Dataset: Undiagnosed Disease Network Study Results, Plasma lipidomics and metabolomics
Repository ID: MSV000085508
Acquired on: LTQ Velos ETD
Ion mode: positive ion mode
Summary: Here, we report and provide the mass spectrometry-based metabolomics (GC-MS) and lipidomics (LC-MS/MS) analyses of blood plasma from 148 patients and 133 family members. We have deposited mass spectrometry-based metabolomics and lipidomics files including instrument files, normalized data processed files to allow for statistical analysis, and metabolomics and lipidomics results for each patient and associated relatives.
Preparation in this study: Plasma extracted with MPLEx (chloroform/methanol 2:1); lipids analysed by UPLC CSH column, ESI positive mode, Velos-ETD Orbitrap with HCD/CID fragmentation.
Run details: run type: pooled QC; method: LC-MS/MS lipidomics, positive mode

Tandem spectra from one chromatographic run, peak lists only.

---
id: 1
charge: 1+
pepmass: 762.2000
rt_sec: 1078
peak_list:
  149.0448: 7
  184.0738: 14
  207.0310: 5
  223.0639: 52
  224.0645: 14
  225.0456: 17
  227.0420: 3
  266.9988: 11
  267.9996: 7
  268.9935: 4
  281.0512: 34
  282.0511: 15
  283.0493: 16
  285.0100: 41
  286.0094: 10
  287.0073: 16
  297.0809: 3
  299.0622: 36
  300.0631: 10
  301.0599: 14
  341.0200: 11
  342.0194: 4
  343.0155: 12
  355.0707: 100
  356.0714: 42
  357.0683: 85
  359.0280: 10
  360.0280: 6
  361.0254: 11
  371.1025: 5
  373.1016: 5
  429.0840: 5
  430.0886: 4
  431.0872: 9
  637.9443: 3
  696.7564: 3

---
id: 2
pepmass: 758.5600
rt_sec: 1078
peak_list:
  184.0495: 100
  185.0554: 22
  186.0399: 7

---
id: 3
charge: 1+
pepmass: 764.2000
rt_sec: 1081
peak_list:
  124.9998: 2
  184.0737: 100
  223.0637: 12
  224.0637: 5
  225.0589: 8
  226.0439: 2
  227.0374: 3
  267.0018: 2
  281.0509: 9
  282.0515: 5
  283.0485: 11
  285.0103: 6
  286.0107: 3
  287.0076: 8
  299.0626: 7
  300.0632: 6
  301.0598: 9
  302.0583: 2
  341.0138: 2
  343.0153: 3
  355.0710: 13
  356.0714: 12
  357.0682: 30
  358.0678: 12
  359.0676: 8
  361.0256: 3
  431.0881: 3
  623.5007: 4

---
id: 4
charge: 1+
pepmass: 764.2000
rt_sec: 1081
peak_list:
  184.0670: 16
  266.9545: 3
  267.9463: 3
  269.0611: 4
  285.0658: 2
  355.0673: 19
  356.0824: 20
  357.0873: 46
  358.0808: 17
  359.1553: 15
  371.0961: 22
  372.1333: 24
  373.0979: 60
  374.0785: 26
  375.0711: 27
  429.0970: 3
  431.0670: 10
  432.0336: 3
  433.2028: 6
  445.2377: 2
  446.1514: 3
  447.1179: 10
  448.0991: 4
  449.1429: 7
  584.6540: 2
  622.8217: 9
  623.6048: 100
  643.2767: 2
  703.7021: 3
  704.6222: 7
  719.8770: 2
  720.6502: 2
  746.5904: 4
  747.6142: 3

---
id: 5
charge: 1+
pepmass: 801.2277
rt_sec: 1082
peak_list:
  184.0501: 69
  253.0897: 3
  381.1625: 3
  444.2727: 3
  467.2805: 3
  499.3594: 4
  503.1832: 9
  520.4055: 6
  530.3091: 3
  531.3163: 4
  541.2993: 3
  575.3814: 4
  576.6468: 4
  617.6625: 3
  618.5463: 5
  652.6094: 3
  669.5044: 3
  670.4363: 4
  671.4855: 9
  682.5677: 3
  713.5309: 4
  737.3629: 12
  738.4646: 4
  740.5852: 7
  741.5532: 34
  742.5333: 100
  743.5726: 5
  745.5024: 3
  757.5834: 3
  765.3353: 4
  766.4885: 3
  770.8393: 3
  782.4917: 12
  783.5114: 33
  784.4236: 4
  792.7144: 5

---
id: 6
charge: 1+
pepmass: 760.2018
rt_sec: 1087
peak_list:
  149.0452: 4
  184.0737: 28
  185.0775: 6
  186.0780: 6
  207.0328: 4
  223.0641: 43
  225.0436: 16
  266.9996: 11
  281.0517: 42
  285.0102: 28
  297.0818: 4
  299.0625: 34
  341.0184: 12
  355.0709: 100
  359.0294: 10
  371.1021: 5
  429.0896: 11

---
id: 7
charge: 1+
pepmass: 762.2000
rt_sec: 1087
peak_list:
  120.9663: 20
  164.0089: 34
  184.0739: 34
  207.0342: 8
  223.0640: 59
  224.0651: 15
  225.0451: 33
  226.0444: 6
  227.0361: 7
  266.9992: 12
  267.9993: 5
  281.0519: 54
  282.0522: 22
  283.0494: 31
  285.0101: 43
  286.0103: 13
  287.0075: 21
  299.0623: 54
  300.0636: 20
  301.0599: 20
  341.0173: 17
  342.0135: 9
  343.0173: 9
  355.0706: 100
  356.0715: 58
  357.0687: 92
  359.0273: 12
  361.0258: 10
  373.1075: 5
  429.0875: 11
  430.0913: 5
  431.0882: 14
  439.2181: 6
  599.5048: 32
  621.4872: 60
  719.4647: 7

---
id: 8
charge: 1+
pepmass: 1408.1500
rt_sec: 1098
peak_list:
  685.5918: 3
  686.6330: 3
  703.7192: 91
  704.5903: 100
  705.5322: 21
  717.6471: 4
  718.6578: 5
  886.7742: 60
  887.7073: 85
  888.6487: 19

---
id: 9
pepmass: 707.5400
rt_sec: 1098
peak_list:
  184.0981: 100
  185.0836: 19
  186.0945: 12
  187.0839: 3
  689.7432: 3

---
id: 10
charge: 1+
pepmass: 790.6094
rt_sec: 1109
peak_list:
  184.0122: 23
  610.5847: 2
  649.5681: 13
  730.5873: 2
  731.7780: 4
  732.6115: 100
  773.5781: 3

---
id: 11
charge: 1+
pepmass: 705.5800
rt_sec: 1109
peak_list:
  124.9997: 4
  184.0737: 100
  185.0774: 25
  186.0780: 10

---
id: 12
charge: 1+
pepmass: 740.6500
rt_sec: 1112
peak_list:
  184.0625: 100
  185.0555: 24
  186.0617: 8
  599.6992: 5
  681.5746: 3
  710.8282: 8
  721.6960: 3
  722.7453: 14

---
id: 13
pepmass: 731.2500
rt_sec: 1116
peak_list:
  184.0797: 100
  185.0626: 15
  237.0915: 2
  681.5366: 4
  682.3273: 32
  712.6508: 17

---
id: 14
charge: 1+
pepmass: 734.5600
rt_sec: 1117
peak_list:
  184.0838: 100
  185.0745: 27
  186.0551: 8
  685.2857: 16

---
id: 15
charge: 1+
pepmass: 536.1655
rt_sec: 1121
peak_list:
  147.0660: 14
  149.0452: 62
  167.0556: 9
  221.0849: 17
  223.0640: 11
  225.0435: 6
  239.0955: 5
  281.0516: 100
  299.0623: 83
  326.9665: 16
  341.0184: 15
  344.9772: 26
  355.0703: 4
  359.0292: 13
  415.0375: 37

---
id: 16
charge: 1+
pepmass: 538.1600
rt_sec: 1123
peak_list:
  147.0659: 18
  149.0451: 87
  150.0438: 9
  151.0417: 21
  167.0554: 15
  169.0523: 3
  221.0848: 17
  222.0845: 5
  223.0672: 14
  225.0594: 7
  227.0391: 3
  239.0956: 6
  241.0927: 3
  281.0514: 93
  282.0518: 43
  283.0486: 100
  299.0622: 70
  300.0630: 35
  301.0594: 89
  326.9655: 9
  327.9680: 5
  328.9633: 14
  341.0187: 7
  342.0192: 5
  343.0157: 19
  344.9768: 10
  345.9760: 8
  346.9741: 30
  357.0655: 4
  359.0298: 8
  360.0292: 7
  361.0269: 19
  415.0352: 12
  416.0370: 14
  417.0356: 100
  505.1094: 6

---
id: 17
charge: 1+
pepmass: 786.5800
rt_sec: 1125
peak_list:
  120.9662: 2
  124.9999: 4
  164.0086: 3
  184.0737: 100
  185.0772: 38
  186.0779: 36
  187.0814: 8
  623.5040: 3
  645.4863: 10

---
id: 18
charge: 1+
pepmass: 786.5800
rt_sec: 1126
peak_list:
  184.0460: 100
  185.0482: 39
  186.0421: 32
  187.0861: 6
  645.5303: 32
  663.5313: 3
  743.5110: 40
  786.5870: 8

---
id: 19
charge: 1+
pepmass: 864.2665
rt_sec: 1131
peak_list:
  118.0808: 4
  124.8740: 4
  126.9131: 3
  148.0179: 4
  149.0453: 19
  163.8070: 4
  198.8347: 4
  221.0833: 9
  223.0630: 13
  225.0430: 12
  234.2350: 5
  237.0798: 69
  262.8066: 4
  266.9979: 13
  281.0518: 28
  285.0101: 32
  299.0630: 32
  307.2484: 4
  341.0187: 40
  355.0706: 100
  359.0293: 37
  388.9730: 4
  415.0320: 8
  429.0893: 8
  499.7897: 4
  526.3293: 7
  546.9563: 4
  689.3079: 4
  693.9885: 5

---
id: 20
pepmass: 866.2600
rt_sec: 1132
peak_list:
  282.0958: 3
  341.1207: 4
  343.0658: 2
  355.0680: 25
  356.0949: 16
  357.0498: 19
  371.2039: 5
  372.1868: 4
  373.0860: 6
  429.1224: 6
  430.2020: 4
  431.1765: 10
  445.1899: 7
  446.1752: 8
  447.2002: 7
  503.2071: 7
  504.1921: 6
  505.1352: 11
  519.2402: 4
  521.2803: 4
  577.3390: 4
  578.2008: 6
  579.2139: 12
  595.2165: 4
  801.1976: 3
  815.2649: 5
  816.4629: 37
  817.2596: 100
  831.2963: 29

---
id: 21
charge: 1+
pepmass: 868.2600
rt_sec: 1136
peak_list:
  343.0902: 6
  355.1210: 14
  356.1666: 12
  357.1860: 34
  358.0977: 9
  359.1916: 9
  371.2581: 4
  373.1835: 4
  374.2043: 5
  375.1894: 3
  430.1046: 4
  431.0903: 7
  432.4522: 4
  433.2716: 3
  445.0994: 3
  446.3061: 4
  447.1593: 12
  448.2260: 7
  449.1340: 4
  505.2950: 10
  506.2070: 3
  507.2516: 8
  519.3404: 3
  521.2853: 3
  522.2329: 3
  523.2448: 4
  578.4042: 4
  579.3638: 9
  580.5812: 8
  802.6129: 4
  803.3713: 5
  816.8918: 6
  818.2374: 19
  819.3167: 100
  833.3635: 36
  859.6743: 3

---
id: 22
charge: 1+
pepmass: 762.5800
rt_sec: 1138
peak_list:
  125.0001: 4
  184.0738: 100
  185.0774: 42
  186.0781: 46
  187.0816: 9

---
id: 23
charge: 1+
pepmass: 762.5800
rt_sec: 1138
peak_list:
  184.0516: 100
  185.0340: 51
  186.0600: 57
  187.1457: 13

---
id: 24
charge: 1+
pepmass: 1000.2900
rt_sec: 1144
peak_list:
  223.2099: 2
  268.1004: 2
  281.1116: 6
  282.1726: 4
  341.0017: 5
  343.0603: 3
  355.1319: 25
  356.1194: 8
  357.1384: 8
  371.1654: 8
  372.1559: 3
  373.2151: 4
  429.0266: 21
  430.1106: 10
  431.1502: 12
  445.1789: 7
  446.1183: 4
  447.1443: 5
  502.5510: 3
  503.1914: 16
  504.1599: 9
  505.2074: 18
  519.1992: 3
  521.3213: 4
  652.8062: 8
  727.0087: 4
  743.0080: 4
  949.3466: 4
  962.3108: 2
  963.9025: 17
  965.1476: 100

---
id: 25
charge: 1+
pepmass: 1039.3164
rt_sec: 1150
peak_list:
  358.2960: 10
  405.4200: 13
  449.1838: 17
  463.3049: 12
  478.3411: 13
  503.5895: 18
  507.2663: 22
  515.8193: 13
  521.5640: 11
  626.7717: 20
  683.8160: 19
  723.5621: 7
  724.5263: 12
  739.9168: 48
  758.4626: 10
  760.3649: 17
  767.5804: 18
  782.5612: 9
  784.5432: 9
  798.5728: 17
  802.2888: 28
  804.1041: 100
  807.8369: 5
  830.7083: 18
  852.3752: 8
  882.1639: 8
  888.2139: 37
  951.9771: 15
  966.7888: 18
  980.6836: 62
  1005.6044: 39
  1010.5444: 23
  1013.6570: 16
  1022.7560: 28
  1024.0677: 40

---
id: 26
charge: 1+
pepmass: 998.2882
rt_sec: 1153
peak_list:
  267.1094: 7
  281.2208: 7
  282.1207: 7
  341.0472: 10
  355.1833: 23
  356.1699: 4
  359.1336: 3
  359.9614: 3
  371.1649: 15
  372.1565: 7
  416.1647: 3
  429.2792: 41
  430.2087: 18
  445.2829: 6
  446.1786: 7
  503.1662: 23
  504.1616: 27
  519.2559: 2
  520.4612: 3
  652.4045: 5
  667.5823: 3
  683.7501: 3
  726.0958: 7
  742.3347: 3
  831.8098: 3
  854.1205: 4
  857.6043: 4
  939.7491: 6
  955.7080: 4
  963.1148: 21
  964.2694: 100
  981.3093: 2

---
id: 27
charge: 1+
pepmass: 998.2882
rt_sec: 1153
peak_list:
  223.2114: 5
  239.0992: 3
  267.2428: 6
  269.0875: 5
  281.0074: 7
  341.0718: 7
  355.0720: 25
  371.1446: 17
  390.2202: 4
  415.3630: 3
  429.1536: 56
  445.2368: 15
  498.3611: 4
  502.2523: 9
  503.2103: 70
  519.1887: 5
  537.6191: 4
  651.2032: 4
  667.2520: 5
  724.1078: 3
  725.1791: 5
  741.3015: 7
  742.4734: 4
  785.6153: 4
  807.4664: 4
  814.7197: 3
  847.9672: 5
  856.6122: 3
  910.6699: 3
  939.0934: 7
  947.0955: 3
  961.1028: 8
  962.7242: 46
  963.3699: 100
  965.8083: 3
  969.0496: 4

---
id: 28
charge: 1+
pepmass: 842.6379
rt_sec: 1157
peak_list:
  146.9820: 29
  184.0738: 31
  513.2366: 3
  637.5211: 17
  659.5023: 100
  783.4915: 14

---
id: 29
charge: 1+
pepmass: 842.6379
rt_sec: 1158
peak_list:
  657.7496: 3
  659.6130: 12
  782.9742: 4
  783.6257: 100
  784.7614: 28

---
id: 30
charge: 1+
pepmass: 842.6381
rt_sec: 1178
peak_list:
  146.9815: 6
  184.0738: 100
  659.5296: 11
  695.5402: 2
  783.5207: 10

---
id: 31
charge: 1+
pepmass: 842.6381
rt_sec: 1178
peak_list:
  184.1802: 14
  544.4080: 2
  657.8008: 5
  701.7839: 7
  767.8047: 2
  782.6774: 14
  783.6220: 93
  784.7292: 100
  825.6953: 3

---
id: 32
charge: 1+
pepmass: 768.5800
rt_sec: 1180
peak_list:
  184.1007: 100
  185.0317: 18
  186.0400: 3
  526.3456: 4
  527.3614: 8

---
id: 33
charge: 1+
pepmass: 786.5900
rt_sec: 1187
peak_list:
  184.0389: 100
  185.0464: 17
  186.0806: 3
  743.5192: 10

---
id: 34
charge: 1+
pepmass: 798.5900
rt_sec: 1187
peak_list:
  184.0095: 100
  185.0213: 16
  186.0172: 3
  738.5894: 4
  754.5404: 5
  755.6350: 2

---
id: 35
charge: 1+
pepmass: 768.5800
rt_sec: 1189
peak_list:
  184.0491: 100
  185.0222: 19
  186.0283: 4
  481.4169: 2
  526.3394: 4
  527.4372: 7
  528.3312: 2
  585.5463: 2
  587.6342: 4
  709.5358: 12

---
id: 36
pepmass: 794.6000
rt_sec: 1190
peak_list:
  184.0849: 100
  185.0072: 15
  526.4005: 3
  527.3906: 6
  553.4033: 3
  611.6094: 4
  735.6118: 22

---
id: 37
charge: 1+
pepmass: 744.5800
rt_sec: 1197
peak_list:
  184.0892: 100
  185.0674: 20
  186.0418: 4
  502.3787: 3
  503.3804: 6
  504.4415: 2

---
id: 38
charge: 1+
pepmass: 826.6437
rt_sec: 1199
peak_list:
  184.1083: 16
  406.1179: 5
  462.3839: 10
  464.4344: 14
  465.7300: 5
  478.3010: 3
  507.5713: 4
  513.5645: 4
  514.4495: 4
  519.2659: 5
  532.5302: 4
  589.9091: 4
  603.5914: 8
  621.8868: 4
  638.3441: 6
  641.7148: 8
  642.6550: 4
  643.5745: 10
  650.2798: 7
  670.6243: 4
  739.6529: 5
  740.7556: 5
  764.8138: 14
  766.5681: 12
  767.6396: 100
  768.7171: 68
  780.7269: 4
  790.7088: 5
  791.4908: 5
  794.7919: 7
  796.0273: 8
  796.8963: 21
  797.7921: 4
  808.4492: 31
  809.2967: 9
  817.8471: 4

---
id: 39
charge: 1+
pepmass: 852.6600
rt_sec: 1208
peak_list:
  257.1739: 3
  283.2480: 7
  302.1718: 7
  464.4991: 4
  478.5043: 24
  480.4548: 3
  488.3209: 3
  490.5017: 7
  536.3520: 14
  551.5924: 4
  579.6575: 7
  596.3132: 4
  597.5334: 3
  609.6425: 3
  611.6640: 5
  627.4786: 3
  661.0000: 3
  669.7181: 7
  679.3230: 5
  711.7752: 5
  734.7059: 19
  735.6868: 100
  756.8143: 3
  767.8467: 5
  768.6358: 3
  792.6281: 20
  793.5980: 73
  794.8128: 28
  806.7369: 5
  809.5897: 4
  817.1567: 5
  817.8148: 4
  833.8807: 6
  834.7603: 18
  835.8520: 8
  852.6710: 60

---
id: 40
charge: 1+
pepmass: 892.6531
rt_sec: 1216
peak_list:
  760.7513: 18
  761.7302: 100
  833.8087: 4
  834.7706: 54
  874.7968: 3
